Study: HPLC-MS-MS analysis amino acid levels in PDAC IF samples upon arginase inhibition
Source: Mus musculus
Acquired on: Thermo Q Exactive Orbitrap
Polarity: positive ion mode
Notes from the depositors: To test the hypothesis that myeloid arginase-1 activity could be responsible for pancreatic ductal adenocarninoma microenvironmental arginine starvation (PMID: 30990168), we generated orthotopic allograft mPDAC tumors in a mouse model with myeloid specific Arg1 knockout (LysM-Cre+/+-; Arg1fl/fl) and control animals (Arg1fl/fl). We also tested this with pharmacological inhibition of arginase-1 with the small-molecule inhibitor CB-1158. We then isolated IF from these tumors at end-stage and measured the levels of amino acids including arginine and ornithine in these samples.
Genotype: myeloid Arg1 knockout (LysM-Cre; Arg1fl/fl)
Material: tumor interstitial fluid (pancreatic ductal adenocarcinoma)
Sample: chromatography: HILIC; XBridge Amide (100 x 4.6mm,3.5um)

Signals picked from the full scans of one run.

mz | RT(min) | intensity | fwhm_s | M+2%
293.9622 | 10.24 | 3.4e5 | 41 | -
390.9934 | 10.24 | 1.5e5 | 37 | -
344.9275 | 10.24 | 1.1e5 | 11 | -
271.9809 | 10.24 | 9.0e4 | 14 | -
406.9666 | 10.24 | 8.8e4 | 23 | -
426.9303 | 10.24 | 7.4e4 | 22 | -
245.9572 | 10.24 | 5.6e4 | 17 | -
216.9844 | 10.24 | 5.5e4 | 25 | -
251.0321 | 10.24 | 5.0e4 | 13 | -
183.9743 | 10.26 | 3.5e5 | 64 | -
375.9652 | 10.26 | 2.6e5 | 20 | -
146.0249 | 10.26 | 1.8e5 | 21 | -
455.9600 | 10.26 | 1.4e5 | 18 | -
105.0457 | 10.26 | 1.2e5 | 11 | -
412.9177 | 10.26 | 9.4e4 | 16 | -
453.5246 | 10.26 | 6.5e4 | 13 | -
82.0480 | 10.26 | 6.1e4 | 7 | -
105.0070 | 10.29 | 1.3e5 | 27 | -
105.0218 | 10.29 | 7.6e4 | 17 | -
494.9205 | 10.29 | 6.4e4 | 14 | -
247.0037 | 10.31 | 5.5e4 | 6 | -
268.9150 | 10.33 | 4.0e5 | 45 | -
344.9840 | 10.33 | 3.6e5 | 44 | -
434.9833 | 10.33 | 3.2e5 | 18 | -
329.9669 | 10.33 | 2.5e5 | 19 | -
490.0194 | 10.33 | 1.5e5 | 17 | -
450.9568 | 10.33 | 1.5e5 | 13 | -
351.9749 | 10.33 | 1.3e5 | 16 | -
432.9203 | 10.33 | 1.0e5 | 18 | -
366.8911 | 10.33 | 9.1e4 | 38 | -
436.9619 | 10.33 | 8.6e4 | 14 | -
391.9393 | 10.33 | 7.2e4 | 23 | -
178.9927 | 10.33 | 7.2e4 | 27 | -
107.9667 | 10.33 | 4.9e4 | 24 | -
286.9515 | 10.35 | 2.7e5 | 19 | -
426.9865 | 10.35 | 2.4e5 | 27 | -
294.9383 | 10.35 | 2.4e5 | 17 | -
144.9846 | 10.35 | 2.3e5 | 17 | -
147.9979 | 10.35 | 2.2e5 | 27 | -
104.0083 | 10.35 | 2.1e5 | 22 | -
284.8885 | 10.35 | 1.7e5 | 20 | -
272.9567 | 10.35 | 1.3e5 | 14 | -
202.9592 | 10.35 | 1.2e5 | 10 | -
498.0068 | 10.35 | 1.2e5 | 14 | -
411.9698 | 10.35 | 9.2e4 | 24 | -
451.9798 | 10.35 | 8.8e4 | 16 | -
414.9542 | 10.35 | 8.8e4 | 11 | -
345.9410 | 10.35 | 7.3e4 | 13 | -
348.9253 | 10.35 | 7.2e4 | 14 | -
178.9248 | 10.35 | 6.6e4 | 25 | -
433.0430 | 10.35 | 6.4e4 | 11 | -
104.4931 | 10.35 | 4.6e4 | 10 | -
250.9488 | 10.38 | 8.5e5 | 14 | -
223.9459 | 10.38 | 5.6e5 | 50 | -
376.9411 | 10.38 | 3.5e5 | 17 | -
229.0403 | 10.38 | 2.9e5 | 22 | -
332.9516 | 10.38 | 2.8e5 | 13 | -
258.9356 | 10.38 | 2.6e5 | 20 | -
202.9433 | 10.38 | 1.6e5 | 20 | -
406.9096 | 10.38 | 1.3e5 | 34 | -
458.9440 | 10.38 | 1.2e5 | 14 | -
206.0444 | 10.38 | 1.0e5 | 7 | -
367.9976 | 10.38 | 6.1e4 | 16 | -
312.0442 | 10.38 | 5.1e4 | 14 | -
186.9266 | 10.38 | 4.9e4 | 10 | -
442.9608 | 10.38 | 4.8e4 | 19 | -
452.9370 | 10.38 | 4.4e4 | 9 | -
75.0570 | 10.40 | 2.7e5 | 14 | -
414.8971 | 10.40 | 5.7e4 | 9 | -
474.9181 | 10.40 | 4.9e4 | 11 | -
80.9930 | 10.40 | 4.5e4 | 10 | -
167.0581 | 10.43 | 7.6e4 | 6 | -
243.9485 | 10.43 | 5.6e4 | 28 | -
291.9541 | 10.43 | 3.7e4 | 9 | -
210.9562 | 10.45 | 6.0e5 | 14 | -
268.0294 | 10.45 | 5.3e5 | 19 | -
262.9813 | 10.45 | 4.5e5 | 51 | -
266.9226 | 10.45 | 3.8e5 | 13 | -
226.9302 | 10.45 | 3.4e5 | 13 | -
408.0166 | 10.45 | 3.3e5 | 19 | -
168.9634 | 10.45 | 2.9e5 | 19 | -
146.9254 | 10.45 | 2.9e5 | 23 | -
432.0349 | 10.45 | 2.1e5 | 14 | -
64.0178 | 10.45 | 1.9e5 | 10 | -
247.9644 | 10.45 | 1.7e5 | 17 | -
310.9123 | 10.45 | 1.5e5 | 13 | -
392.9150 | 10.45 | 1.2e5 | 16 | -
226.9041 | 10.45 | 1.1e5 | 12 | -
416.0037 | 10.45 | 9.4e4 | 14 | -
476.0245 | 10.45 | 8.9e4 | 17 | -
332.8939 | 10.45 | 8.6e4 | 16 | -
218.9173 | 10.45 | 8.1e4 | 22 | -
250.1775 | 10.45 | 7.4e4 | 13 | -
313.9358 | 10.45 | 7.2e4 | 10 | -
120.9706 | 10.45 | 7.0e4 | 13 | -
160.9584 | 10.45 | 7.0e4 | 22 | -
282.8965 | 10.45 | 7.0e4 | 15 | -
263.9384 | 10.45 | 6.4e4 | 18 | -
204.9403 | 10.45 | 6.1e4 | 19 | -
302.9733 | 10.45 | 5.9e4 | 17 | -
